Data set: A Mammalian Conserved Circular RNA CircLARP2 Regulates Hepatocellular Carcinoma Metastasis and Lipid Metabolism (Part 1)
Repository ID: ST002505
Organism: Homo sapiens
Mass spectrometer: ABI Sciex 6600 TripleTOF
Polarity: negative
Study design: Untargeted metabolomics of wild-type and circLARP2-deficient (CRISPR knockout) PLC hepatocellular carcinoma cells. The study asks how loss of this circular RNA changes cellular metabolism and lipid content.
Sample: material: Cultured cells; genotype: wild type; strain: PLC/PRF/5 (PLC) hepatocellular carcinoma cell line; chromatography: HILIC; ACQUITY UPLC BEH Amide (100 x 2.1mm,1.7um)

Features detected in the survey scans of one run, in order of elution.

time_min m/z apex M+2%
9.70 904.6104 2.9e5 -
9.70 1421.0463 2.7e5 -
9.70 794.5354 1.7e5 -
9.70 1572.1132 1.6e5 -
9.71 1612.1575 7.3e5 45
9.71 761.5558 5.9e5 -
9.71 1377.9965 4.5e5 -
9.71 1504.0755 3.6e5 -
9.71 1644.1620 3.3e5 -
9.71 1393.0786 3.1e5 -
9.71 688.1674 3.0e5 -
9.73 756.4830 1.1e6 -
9.73 807.5982 2.4e5 -
9.73 699.4999 1.6e5 -
9.75 1472.0739 1.2e6 57
9.75 899.5685 1.1e6 -
9.75 896.5664 1.1e6 15
9.75 822.5686 5.4e5 -
9.75 1555.0968 2.5e5 -
9.75 798.5696 2.0e5 -
9.75 829.0343 1.9e5 -
9.76 1522.0924 1.3e6 45
9.76 806.4990 1.1e6 22
9.76 1496.0757 9.6e5 89
9.76 890.5944 8.9e5 -
9.76 1493.1020 4.6e5 -
9.76 774.5722 2.4e5 -
9.78 1454.0254 8.4e5 43
9.78 1478.0262 6.0e5 -
9.78 1530.0956 4.9e5 -
9.78 1621.1590 4.2e5 -
9.78 1470.0575 3.1e5 -
9.78 937.5852 2.4e5 -
9.80 752.5272 2.8e5 -
9.80 868.4694 2.5e5 -
9.80 303.2339 1.9e5 -
9.81 904.5704 3.9e5 -
9.81 1458.0557 2.9e5 -
9.81 1432.0364 2.5e5 -
9.81 1406.0466 2.4e5 -
9.83 1430.0271 6.5e5 -
9.83 1504.0436 4.2e5 -
9.83 281.2495 2.3e5 -
9.83 715.1673 1.7e5 -
9.84 782.4980 1.2e6 18
9.84 1434.0568 3.6e5 -
9.84 1603.0842 2.5e5 -
9.84 955.5553 2.1e5 -
9.86 849.5527 1.2e6 -
9.86 1480.0412 1.1e6 -
9.86 1221.7864 7.1e5 -
9.86 920.6351 4.9e5 -
9.86 1484.0741 4.6e5 49
9.86 1584.1335 3.1e5 -
9.86 1573.1107 1.6e5 -
9.87 832.5127 1.3e6 -
9.87 1530.0641 6.9e5 -
9.87 1300.7856 3.1e5 -
9.87 684.4998 2.1e5 -
9.87 931.5901 1.7e5 -
9.89 1548.1141 7.5e5 57
9.89 1430.0596 3.8e5 -
9.89 556.4961 2.5e5 -
9.89 848.5471 2.3e5 -
9.91 1510.0905 1.0e6 -
9.91 801.5656 3.8e5 -
9.91 1568.1300 3.2e5 -
9.91 1544.1276 3.0e5 -
9.91 821.5582 3.0e5 -
9.92 858.5534 9.2e5 -
9.92 1460.0740 6.8e5 -
9.92 1595.1497 4.8e5 -
9.92 670.4846 4.7e5 -
9.92 1526.1214 3.7e5 70
9.92 235.9265 2.8e5 -
9.94 1506.1105 1.3e6 -
9.94 1556.1232 9.4e5 64
9.94 1574.1398 7.9e5 86
9.94 810.1481 1.8e5 -
9.96 1530.0959 1.3e6 71
9.96 734.5127 7.7e5 -
9.96 1504.0813 4.5e5 -
9.96 1483.1143 3.4e5 -
9.96 731.4879 2.9e5 -
9.96 676.4965 2.7e5 -
9.97 746.8677 7.4e5 -
9.97 1438.0697 7.1e5 43
9.97 790.1596 5.8e5 -
9.97 863.5621 4.8e5 -
9.97 820.5515 3.8e5 -
9.97 1561.0740 2.4e5 -
9.99 1582.1424 7.3e5 -
9.99 747.1502 6.3e5 -
9.99 1436.8663 5.1e5 -
9.99 876.4729 4.2e5 -
10.01 746.9076 9.2e5 -
10.01 436.2847 3.5e5 -
10.02 1564.1228 5.7e5 56
10.02 327.2341 5.6e5 -
10.02 1609.1642 3.1e5 -
10.04 1488.0556 8.5e5 -
10.04 1410.8508 3.7e5 -
10.04 749.5846 2.3e5 -
10.04 838.5517 2.2e5 -
10.05 522.4907 8.7e5 -
10.05 1562.1413 4.9e5 -
10.05 772.1459 4.2e5 -
10.05 1486.0897 3.4e5 -
10.07 875.5694 1.0e6 -
10.07 1547.0636 6.7e5 -
10.07 726.5117 6.1e5 -
10.07 1515.0794 4.8e5 -
10.08 1544.1136 1.3e6 -
10.08 840.5188 1.2e6 -
10.08 866.5949 1.1e6 22
10.08 884.5683 7.8e5 -
10.08 1588.1594 4.5e5 48
10.08 1137.7295 2.2e5 -
10.08 1601.1578 1.9e5 -
10.08 217.8229 1.8e5 -
10.08 550.4873 1.3e5 -
10.10 1534.1465 9.6e5 -
10.10 1458.0938 6.5e5 30
10.10 808.5153 5.5e5 -
10.10 1478.1196 3.5e5 -
10.10 1433.0842 2.0e5 -
10.10 806.5521 1.7e5 -
10.12 1480.1415 5.2e5 -
10.12 1541.1150 2.9e5 -
10.12 892.6124 2.9e5 -
10.12 700.5761 2.8e5 -
10.12 1233.7876 2.3e5 -
10.12 690.5010 1.3e5 -
10.13 831.5569 3.7e5 -
10.13 1516.1120 3.3e5 -
10.13 762.9610 2.9e5 -
10.13 1572.1561 2.4e5 -
10.13 905.6649 1.6e5 -
10.13 1570.1415 1.1e5 -
10.15 901.5853 1.3e6 14
10.15 1462.8841 8.5e5 32
10.15 1530.1568 6.4e5 -
10.15 800.5465 5.1e5 -
10.15 1508.1199 4.9e5 -
10.15 880.5706 4.5e5 -
10.15 1504.1353 3.4e5 98
10.15 1560.1538 2.5e5 -
10.15 1510.1208 2.2e5 -
10.15 826.5620 2.2e5 -
10.15 1485.1107 1.4e5 -
10.16 552.5021 8.3e5 -
10.16 598.5077 6.3e5 -
10.16 1584.1596 3.9e5 -
10.16 1580.1670 2.4e5 102
10.18 676.4952 6.1e5 -
10.18 1050.6992 4.0e5 -
10.18 1554.1487 2.4e5 -
10.18 689.5342 2.1e5 -
10.18 582.5126 1.6e5 -
10.18 893.6158 1.3e5 -
10.20 832.5145 5.4e5 -
10.20 906.5853 4.8e5 19
10.20 1556.1721 4.5e5 94
10.20 1437.8702 3.5e5 -
10.20 1655.1482 3.2e5 -
10.20 856.5630 1.7e5 -
10.20 1654.1038 1.6e5 -
10.20 1608.1564 1.4e5 -
10.20 1610.1800 1.2e5 -
10.22 830.5528 6.3e5 -
10.22 1631.1498 4.2e5 -
10.22 1681.1712 4.1e5 64
10.22 1629.1224 2.5e5 -
10.22 1017.5292 2.0e5 -
10.22 835.5733 1.3e5 -
10.23 1605.1379 6.0e5 -
10.23 874.6007 3.6e5 -
10.23 1776.1420 3.0e5 -
10.23 1659.1491 2.6e5 -
10.23 684.4995 1.6e5 -
10.25 798.5702 9.6e5 18
10.25 231.9322 4.6e5 -
10.25 807.5975 2.9e5 -
10.25 594.5131 1.5e5 -
10.26 1596.1592 3.1e5 -
10.26 710.5156 2.4e5 -
10.26 1260.8069 2.2e5 -
10.26 1547.1452 1.7e5 -
10.26 886.5575 1.0e5 -
10.28 758.5846 7.0e5 -
10.28 946.5840 5.5e5 -
10.28 1611.0879 3.4e5 -
10.28 1622.1733 2.0e5 -
10.30 939.5997 5.3e5 -
10.30 1517.1185 2.6e5 -
10.30 1390.0689 2.5e5 -
10.30 896.5669 2.2e5 -
10.31 687.5005 1.0e6 -
10.31 1440.0861 9.2e5 40
10.31 1506.0936 8.1e5 -
